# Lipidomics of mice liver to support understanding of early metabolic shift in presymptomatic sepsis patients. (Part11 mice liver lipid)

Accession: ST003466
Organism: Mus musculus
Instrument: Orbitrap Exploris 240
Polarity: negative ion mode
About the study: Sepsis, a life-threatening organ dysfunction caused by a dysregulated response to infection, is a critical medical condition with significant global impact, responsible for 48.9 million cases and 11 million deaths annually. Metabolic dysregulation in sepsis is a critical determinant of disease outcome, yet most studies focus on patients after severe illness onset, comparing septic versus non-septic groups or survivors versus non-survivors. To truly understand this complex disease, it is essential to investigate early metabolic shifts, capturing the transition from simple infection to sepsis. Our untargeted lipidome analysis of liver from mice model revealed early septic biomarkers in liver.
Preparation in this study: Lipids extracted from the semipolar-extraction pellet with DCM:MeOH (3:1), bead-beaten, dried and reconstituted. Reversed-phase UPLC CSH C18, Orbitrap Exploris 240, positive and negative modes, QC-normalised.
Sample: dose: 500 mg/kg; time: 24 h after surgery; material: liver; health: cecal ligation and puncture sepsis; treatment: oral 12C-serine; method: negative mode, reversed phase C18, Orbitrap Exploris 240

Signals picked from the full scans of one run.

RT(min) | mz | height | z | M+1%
7.82 | 851.564 | 7.2e4 | - | -
7.82 | 888.437 | 7.1e4 | - | -
7.82 | 291.200 | 6.6e4 | - | -
7.82 | 318.937 | 6.5e4 | - | -
7.83 | 878.591 | 3.0e5 | 1 | 57
7.83 | 801.503 | 1.6e5 | - | -
7.83 | 567.088 | 1.2e5 | 1 | 60
7.83 | 880.196 | 1.2e5 | - | -
7.83 | 740.558 | 6.7e4 | - | -
7.83 | 768.554 | 6.3e4 | - | -
7.83 | 963.558 | 5.9e4 | - | -
7.84 | 814.539 | 3.5e5 | 1 | 69
7.84 | 745.137 | 2.9e5 | - | -
7.84 | 823.480 | 2.2e5 | - | -
7.84 | 828.679 | 1.5e5 | - | -
7.84 | 833.188 | 1.3e5 | 1 | 66
7.84 | 942.469 | 1.3e5 | - | -
7.84 | 926.428 | 1.3e5 | - | -
7.84 | 1496.069 | 1.2e5 | - | -
7.84 | 859.456 | 1.2e5 | - | -
7.84 | 913.545 | 1.1e5 | 1 | 90
7.84 | 879.195 | 9.6e4 | - | -
7.84 | 864.453 | 9.0e4 | - | -
7.84 | 893.156 | 7.8e4 | 1 | 81
7.84 | 1067.414 | 7.7e4 | - | -
7.84 | 974.508 | 6.1e4 | - | -
7.85 | 852.491 | 2.7e5 | 1 | 58
7.85 | 521.083 | 9.1e4 | 1 | 48
7.85 | 344.135 | 8.8e4 | - | -
7.85 | 326.188 | 6.0e4 | - | -
7.86 | 796.466 | 3.4e5 | 1 | 43
7.86 | 950.464 | 1.2e5 | 1 | 46
7.86 | 942.409 | 8.8e4 | 1 | 39
7.86 | 277.184 | 6.6e4 | - | -
7.86 | 995.418 | 6.0e4 | - | -
7.87 | 872.488 | 2.7e5 | 1 | 52
7.87 | 998.423 | 2.4e5 | 1 | 53
7.87 | 858.453 | 2.0e5 | - | -
7.87 | 920.477 | 1.4e5 | 1 | 66
7.87 | 920.426 | 8.6e4 | - | -
7.87 | 860.437 | 8.4e4 | - | -
7.87 | 882.539 | 8.2e4 | - | -
7.87 | 449.312 | 7.0e4 | - | -
7.87 | 982.444 | 6.2e4 | - | -
7.88 | 1066.411 | 1.4e5 | - | -
7.88 | 886.441 | 1.3e5 | 1 | 42
7.88 | 953.438 | 8.3e4 | - | -
7.88 | 927.430 | 7.6e4 | 1 | 73
7.88 | 881.441 | 5.9e4 | - | -
7.89 | 891.465 | 8.6e4 | - | -
7.90 | 1004.440 | 2.0e5 | 1 | 67
7.90 | 1072.429 | 7.8e4 | - | -
7.93 | 535.289 | 6.3e4 | - | -
7.95 | 310.931 | 1.4e5 | - | -
7.95 | 226.966 | 5.9e4 | - | -
7.97 | 899.566 | 8.6e4 | - | -
7.97 | 308.935 | 6.0e4 | - | -
7.98 | 440.889 | 1.8e5 | - | -
7.98 | 1179.160 | 1.0e5 | - | -
7.98 | 998.196 | 8.4e4 | - | -
7.99 | 995.199 | 2.2e5 | - | -
7.99 | 1100.133 | 1.3e5 | - | -
7.99 | 1067.205 | 1.2e5 | 1 | 61
7.99 | 1039.130 | 8.4e4 | - | -
7.99 | 1089.183 | 7.7e4 | 1 | 99
7.99 | 1083.117 | 7.0e4 | - | -
7.99 | 1067.122 | 6.9e4 | - | -
8.00 | 1091.106 | 2.2e5 | - | -
8.00 | 1081.112 | 1.5e5 | - | -
8.00 | 836.581 | 1.5e5 | 1 | 44
8.00 | 1078.113 | 1.3e5 | - | -
8.00 | 1177.158 | 1.2e5 | - | -
8.00 | 378.918 | 1.1e5 | - | -
8.00 | 1160.413 | 1.0e5 | 1 | 83
8.00 | 570.846 | 8.7e4 | - | -
8.00 | 508.876 | 8.3e4 | - | -
8.00 | 321.904 | 7.3e4 | - | -
8.00 | 1057.096 | 6.5e4 | - | -
8.00 | 1073.113 | 6.1e4 | - | -
8.01 | 977.230 | 3.6e5 | 1 | 88
8.01 | 1092.104 | 2.8e5 | 1 | 82
8.01 | 954.438 | 9.6e4 | - | -
8.01 | 434.872 | 9.4e4 | - | -
8.01 | 1075.111 | 9.2e4 | - | -
8.01 | 742.540 | 8.3e4 | - | -
8.01 | 892.468 | 8.1e4 | - | -
8.01 | 502.859 | 7.9e4 | - | -
8.01 | 867.186 | 7.8e4 | - | -
8.01 | 1013.232 | 7.8e4 | - | -
8.01 | 899.507 | 7.3e4 | - | -
8.01 | 1180.160 | 6.9e4 | - | -
8.01 | 1222.383 | 6.5e4 | - | -
8.02 | 240.059 | 3.1e5 | - | -
8.02 | 996.199 | 1.8e5 | 1 | 68
8.02 | 1063.228 | 1.5e5 | 1 | 99
8.02 | 890.469 | 1.5e5 | - | -
8.02 | 1076.111 | 1.3e5 | - | -
8.02 | 1055.096 | 1.0e5 | - | -
8.02 | 1036.407 | 8.4e4 | - | -
8.02 | 985.213 | 7.6e4 | 1 | 94
8.02 | 1068.064 | 7.1e4 | - | -
8.02 | 1088.413 | 6.9e4 | - | -
8.02 | 947.442 | 6.8e4 | - | -
8.02 | 907.456 | 6.6e4 | - | -
8.02 | 995.130 | 6.3e4 | 1 | 92
8.03 | 1090.105 | 2.5e5 | - | -
8.03 | 968.484 | 2.1e5 | - | -
8.03 | 824.481 | 1.9e5 | 1 | 34
8.03 | 993.201 | 1.5e5 | 1 | 83
8.03 | 1077.113 | 1.5e5 | - | -
8.03 | 1037.088 | 1.4e5 | - | -
8.03 | 1049.114 | 1.0e5 | - | -
8.03 | 1064.125 | 1.0e5 | 1 | 93
8.03 | 979.451 | 1.0e5 | - | -
8.03 | 1034.161 | 8.3e4 | - | -
8.03 | 976.482 | 7.2e4 | - | -
8.03 | 1063.125 | 6.8e4 | - | -
8.04 | 862.490 | 3.2e5 | 1 | 64
8.04 | 1024.438 | 2.8e5 | 1 | 39
8.04 | 1030.455 | 2.5e5 | 1 | 70
8.04 | 241.056 | 2.3e5 | - | -
8.04 | 1079.112 | 2.0e5 | 1 | 79
8.04 | 224.027 | 2.0e5 | - | -
8.04 | 225.025 | 1.7e5 | - | -
8.04 | 1101.135 | 1.4e5 | 1 | 72
8.04 | 462.116 | 1.1e5 | - | -
8.04 | 909.449 | 1.1e5 | - | -
8.04 | 1020.428 | 1.0e5 | - | -
8.04 | 910.453 | 1.0e5 | - | -
8.04 | 579.070 | 9.0e4 | - | -
8.04 | 1082.114 | 8.8e4 | - | -
8.04 | 669.120 | 8.1e4 | 1 | 69
8.04 | 580.071 | 7.5e4 | - | -
8.04 | 976.233 | 7.5e4 | - | -
8.04 | 212.911 | 7.2e4 | - | -
8.04 | 1047.436 | 7.0e4 | 1 | 76
8.04 | 984.456 | 6.6e4 | 1 | 67
8.04 | 848.538 | 6.4e4 | 1 | 69
8.04 | 1178.157 | 6.4e4 | - | -
8.04 | 1074.112 | 6.3e4 | - | -
8.06 | 822.481 | 3.6e5 | - | -
8.06 | 884.472 | 2.4e5 | 1 | 46
8.06 | 776.522 | 2.2e5 | 1 | 35
8.06 | 1092.426 | 1.8e5 | 1 | 67
8.06 | 952.437 | 1.6e5 | - | -
8.06 | 898.502 | 1.4e5 | - | -
8.06 | 1098.444 | 1.2e5 | 1 | 68
8.06 | 1062.473 | 9.3e4 | - | -
8.06 | 827.518 | 9.1e4 | - | -
8.06 | 1076.450 | 8.4e4 | - | -
8.06 | 947.495 | 7.6e4 | - | -
8.06 | 1023.434 | 7.4e4 | - | -
8.06 | 906.449 | 7.3e4 | - | -
8.06 | 463.114 | 6.7e4 | - | -
8.07 | 840.576 | 2.4e5 | 1 | 51
8.07 | 926.499 | 2.2e5 | 1 | 57
8.07 | 507.121 | 1.5e5 | 1 | 45
8.07 | 316.076 | 8.2e4 | - | -
8.07 | 1008.461 | 7.7e4 | 1 | 55
8.08 | 461.116 | 2.3e5 | - | -
8.08 | 896.483 | 2.0e5 | - | -
8.08 | 916.472 | 1.7e5 | 1 | 52
8.08 | 994.485 | 9.9e4 | 1 | 54
8.08 | 911.464 | 9.5e4 | - | -
8.08 | 1046.429 | 9.4e4 | - | -
8.08 | 1017.525 | 8.0e4 | - | -
8.08 | 864.496 | 7.9e4 | - | -
8.08 | 946.440 | 7.5e4 | - | -
8.08 | 920.563 | 7.1e4 | - | -
8.08 | 1021.426 | 6.3e4 | - | -
8.09 | 878.505 | 2.3e5 | 1 | 54
8.09 | 955.552 | 1.4e5 | 1 | 43
8.09 | 946.492 | 1.2e5 | - | -
8.09 | 978.441 | 1.2e5 | - | -
8.10 | 773.533 | 2.8e5 | 1 | 53
8.10 | 799.610 | 2.7e5 | 1 | 25
8.10 | 865.591 | 2.4e5 | 1 | 55
8.10 | 849.494 | 2.0e5 | - | -
8.10 | 969.491 | 1.0e5 | - | -
8.10 | 927.561 | 9.3e4 | 1 | 55
8.10 | 1026.443 | 8.5e4 | - | -
8.11 | 897.185 | 2.1e5 | 1 | 77
8.11 | 951.455 | 7.4e4 | - | -
8.11 | 911.566 | 6.9e4 | - | -
8.12 | 1480.039 | 3.4e5 | 1 | 78
8.12 | 896.185 | 2.2e5 | - | -
8.12 | 878.590 | 1.3e5 | - | -
8.12 | 934.105 | 8.2e4 | - | -
8.13 | 815.179 | 2.4e5 | 1 | 79
8.13 | 903.153 | 1.8e5 | 1 | 81
8.13 | 787.575 | 8.3e4 | - | -
8.13 | 903.430 | 7.4e4 | - | -
8.14 | 862.441 | 1.0e5 | 1 | 53
8.14 | 856.435 | 7.9e4 | - | -
8.14 | 653.089 | 6.9e4 | - | -
8.14 | 1467.112 | 6.2e4 | - | -
8.15 | 848.487 | 3.0e5 | - | -
8.15 | 421.226 | 1.7e5 | - | -
8.15 | 860.438 | 1.6e5 | - | -
8.15 | 1110.399 | 1.2e5 | - | -
8.15 | 793.142 | 1.1e5 | - | -
8.15 | 899.183 | 1.1e5 | - | -
8.15 | 1454.011 | 1.1e5 | - | -
8.15 | 933.107 | 1.0e5 | - | -
8.15 | 969.428 | 9.9e4 | - | -
8.15 | 932.106 | 9.7e4 | - | -
8.15 | 344.135 | 7.8e4 | - | -
8.15 | 892.172 | 7.7e4 | - | -
8.15 | 906.151 | 7.5e4 | - | -
8.15 | 868.431 | 7.4e4 | - | -
8.15 | 785.505 | 7.3e4 | - | -
8.15 | 841.458 | 7.1e4 | - | -
8.15 | 1049.433 | 6.6e4 | - | -
8.15 | 522.195 | 6.5e4 | - | -
8.15 | 905.433 | 6.3e4 | - | -
8.15 | 778.505 | 6.3e4 | - | -
8.15 | 870.430 | 6.2e4 | - | -
8.16 | 872.164 | 3.5e5 | 1 | 67
8.16 | 491.359 | 2.9e5 | 1 | 30
8.16 | 813.479 | 2.1e5 | 1 | 24
8.16 | 877.483 | 1.7e5 | - | -
8.16 | 774.465 | 1.5e5 | - | -
8.16 | 749.133 | 1.4e5 | - | -
8.16 | 796.597 | 1.3e5 | - | -
8.16 | 975.428 | 1.3e5 | - | -
8.16 | 1498.085 | 1.2e5 | 1 | 67
8.16 | 838.186 | 1.0e5 | - | -
8.16 | 958.449 | 7.3e4 | - | -
8.16 | 879.196 | 5.9e4 | - | -
8.18 | 851.485 | 3.4e5 | 1 | 27
8.18 | 810.566 | 1.9e5 | 1 | 48
8.18 | 929.435 | 1.1e5 | - | -
8.18 | 896.427 | 1.1e5 | 1 | 51
8.18 | 862.596 | 9.2e4 | 1 | 69
8.18 | 996.413 | 9.2e4 | - | -
8.18 | 820.547 | 8.3e4 | - | -
8.18 | 449.312 | 7.2e4 | - | -
8.18 | 890.533 | 7.1e4 | - | -
8.18 | 1058.386 | 6.8e4 | - | -
8.19 | 567.088 | 3.2e5 | 1 | 54
8.19 | 980.440 | 2.8e5 | 1 | 46
8.19 | 834.451 | 2.0e5 | 1 | 45
8.19 | 788.523 | 1.9e5 | - | -
8.19 | 926.461 | 1.1e5 | - | -
8.19 | 897.481 | 9.1e4 | - | -
8.19 | 859.433 | 8.4e4 | - | -
8.20 | 772.466 | 3.5e5 | 1 | 52
8.20 | 1452.005 | 2.5e5 | 1 | 82
8.20 | 866.456 | 1.5e5 | 1 | 61
8.20 | 918.407 | 1.2e5 | 1 | 51
8.20 | 970.415 | 7.3e4 | - | -
8.20 | 836.436 | 7.2e4 | - | -
8.21 | 1042.411 | 1.9e5 | 1 | 45
8.21 | 818.546 | 1.9e5 | - | -
8.21 | 918.470 | 1.9e5 | 1 | 48
8.21 | 902.425 | 1.6e5 | - | -
8.21 | 521.082 | 1.5e5 | 1 | 51
8.21 | 777.503 | 1.3e5 | - | -
8.21 | 880.539 | 1.2e5 | 1 | 53
8.21 | 670.139 | 1.0e5 | - | -
8.21 | 973.421 | 9.9e4 | - | -
8.21 | 944.468 | 9.5e4 | - | -
8.21 | 715.592 | 9.3e4 | - | -
8.21 | 861.449 | 9.2e4 | - | -
8.21 | 901.440 | 8.4e4 | - | -
8.21 | 775.467 | 6.6e4 | - | -
8.21 | 904.425 | 6.5e4 | - | -
8.21 | 948.502 | 6.3e4 | - | -
8.21 | 1111.404 | 6.0e4 | - | -
8.22 | 974.423 | 2.3e5 | - | -
8.22 | 799.481 | 1.9e5 | - | -
8.22 | 964.550 | 1.9e5 | 1 | 46
8.22 | 840.453 | 1.4e5 | - | -
8.22 | 845.564 | 9.3e4 | 1 | 47
8.22 | 912.538 | 7.6e4 | 1 | 76
8.22 | 986.395 | 6.8e4 | 1 | 54
8.23 | 958.533 | 3.2e5 | 1 | 56
8.23 | 1026.520 | 1.8e5 | 1 | 52
8.23 | 942.556 | 6.4e4 | - | -
8.23 | 898.477 | 6.0e4 | - | -
8.24 | 1048.428 | 1.2e5 | - | -
8.24 | 886.534 | 7.6e4 | - | -
8.24 | 980.522 | 6.7e4 | - | -
8.24 | 1012.456 | 6.4e4 | - | -
8.25 | 495.244 | 7.2e4 | - | -
8.25 | 595.101 | 7.1e4 | - | -
8.26 | 306.937 | 1.6e5 | - | -
8.26 | 814.501 | 1.1e5 | 1 | 50
8.26 | 636.277 | 1.1e5 | - | -
8.26 | 1094.507 | 7.4e4 | - | -
8.27 | 637.485 | 8.0e4 | - | -
8.27 | 768.553 | 6.2e4 | - | -
8.30 | 824.544 | 6.0e4 | - | -
8.31 | 607.328 | 2.3e5 | - | -
8.31 | 568.495 | 2.3e5 | 1 | 42
8.31 | 585.485 | 8.4e4 | - | -
8.32 | 899.565 | 3.2e5 | 1 | 53
8.32 | 558.466 | 1.3e5 | 1 | 40
8.33 | 217.866 | 1.4e5 | - | -
8.33 | 231.918 | 9.8e4 | - | -
8.34 | 246.965 | 6.1e4 | - | -
8.35 | 636.482 | 1.8e5 | - | -
8.37 | 223.839 | 6.5e4 | - | -
8.38 | 812.544 | 2.6e5 | 1 | 53
8.38 | 836.541 | 1.1e5 | 1 | 57
8.38 | 543.224 | 7.7e4 | - | -
8.38 | 906.478 | 6.2e4 | - | -
8.38 | 895.154 | 6.0e4 | - | -
8.40 | 882.451 | 8.6e4 | 1 | 72
8.40 | 745.467 | 6.6e4 | - | -
8.40 | 1075.447 | 6.3e4 | - | -
8.41 | 798.481 | 3.3e5 | - | -
8.41 | 1006.455 | 2.8e5 | 1 | 50
8.41 | 824.484 | 2.0e5 | - | -
8.41 | 854.509 | 1.9e5 | 1 | 64
8.41 | 874.504 | 1.5e5 | - | -
8.41 | 892.472 | 1.3e5 | 1 | 67
8.41 | 922.492 | 1.2e5 | 1 | 59
8.41 | 803.518 | 8.4e4 | - | -
8.41 | 844.511 | 7.9e4 | - | -
8.41 | 955.452 | 7.4e4 | 1 | 76
8.41 | 318.023 | 7.4e4 | - | -
8.41 | 826.499 | 7.2e4 | - | -
8.41 | 348.984 | 7.2e4 | - | -
8.41 | 930.439 | 7.0e4 | - | -
8.41 | 960.456 | 6.3e4 | - | -
8.41 | 923.582 | 6.1e4 | - | -
8.41 | 934.456 | 6.0e4 | - | -
8.41 | 1024.436 | 6.0e4 | - | -
8.42 | 1482.054 | 2.2e5 | 1 | 88
8.42 | 860.469 | 2.1e5 | 1 | 48
8.42 | 928.439 | 1.5e5 | - | -
8.42 | 800.481 | 1.4e5 | - | -
8.42 | 940.473 | 1.3e5 | - | -
8.42 | 1069.429 | 9.3e4 | 1 | 49
8.42 | 749.441 | 9.2e4 | 1 | 44
8.42 | 970.481 | 8.5e4 | 1 | 46
8.42 | 908.562 | 8.0e4 | 1 | 45
8.42 | 922.442 | 7.8e4 | 1 | 49
8.42 | 1137.417 | 7.4e4 | 1 | 47
8.42 | 858.525 | 7.1e4 | 1 | 49
8.42 | 952.483 | 7.0e4 | - | -
8.42 | 884.562 | 6.5e4 | - | -
8.42 | 1012.410 | 6.1e4 | - | -
8.43 | 492.109 | 1.6e5 | 1 | 25
8.43 | 229.921 | 1.4e5 | - | -
8.43 | 239.949 | 1.4e5 | - | -
8.43 | 885.450 | 9.8e4 | - | -
8.43 | 944.422 | 9.2e4 | 1 | 59
8.43 | 927.457 | 8.3e4 | - | -
8.43 | 750.306 | 7.9e4 | 1 | 41
8.43 | 748.309 | 7.3e4 | - | -
8.43 | 985.464 | 6.6e4 | - | -
8.43 | 299.919 | 6.5e4 | - | -
8.43 | 203.074 | 6.4e4 | - | -
8.43 | 741.439 | 6.3e4 | - | -
8.44 | 838.491 | 3.0e5 | 1 | 47
8.44 | 1000.439 | 2.2e5 | 1 | 52
8.44 | 502.138 | 2.1e5 | 1 | 27
8.44 | 512.166 | 1.3e5 | 1 | 29
8.44 | 842.582 | 1.0e5 | - | -
8.44 | 886.455 | 9.5e4 | 1 | 82
8.44 | 875.506 | 7.2e4 | - | -
8.44 | 984.461 | 6.0e4 | - | -
8.44 | 931.447 | 5.9e4 | 1 | 50
8.45 | 902.497 | 2.4e5 | 1 | 50
8.45 | 1068.426 | 1.8e5 | - | -
8.45 | 954.441 | 9.9e4 | - | -
8.45 | 999.437 | 7.6e4 | - | -
8.46 | 939.472 | 3.5e5 | - | -
8.46 | 825.497 | 1.9e5 | - | -
8.46 | 944.485 | 1.7e5 | 1 | 67
8.46 | 1074.444 | 1.2e5 | - | -
8.46 | 1136.414 | 1.1e5 | - | -
8.46 | 922.578 | 1.0e5 | - | -
8.46 | 467.190 | 8.6e4 | - | -
8.46 | 1022.430 | 8.2e4 | - | -
8.46 | 347.020 | 6.8e4 | - | -
8.46 | 1204.403 | 5.9e4 | 1 | 60
8.47 | 996.430 | 8.0e4 | - | -
8.48 | 261.892 | 1.5e5 | - | -
8.48 | 271.921 | 9.0e4 | - | -
8.48 | 313.968 | 6.6e4 | - | -
8.48 | 241.946 | 6.2e4 | - | -
8.49 | 772.528 | 3.2e5 | 1 | 50
8.52 | 255.822 | 1.5e5 | - | -
8.55 | 205.840 | 2.4e5 | - | -
8.56 | 866.591 | 6.6e4 | 1 | 61
8.57 | 508.876 | 1.3e5 | - | -
8.58 | 248.900 | 1.1e5 | - | -
8.60 | 638.834 | 7.4e4 | - | -
8.62 | 576.863 | 7.6e4 | - | -
8.63 | 812.581 | 2.5e5 | 1 | 49
8.63 | 294.885 | 1.1e5 | - | -
8.64 | 440.889 | 2.3e5 | - | -
8.65 | 895.485 | 6.0e4 | - | -
8.66 | 257.819 | 1.5e5 | - | -
8.68 | 832.510 | 1.8e5 | 1 | 45
8.68 | 878.590 | 1.4e5 | 1 | 58
8.68 | 962.468 | 7.2e4 | 1 | 62
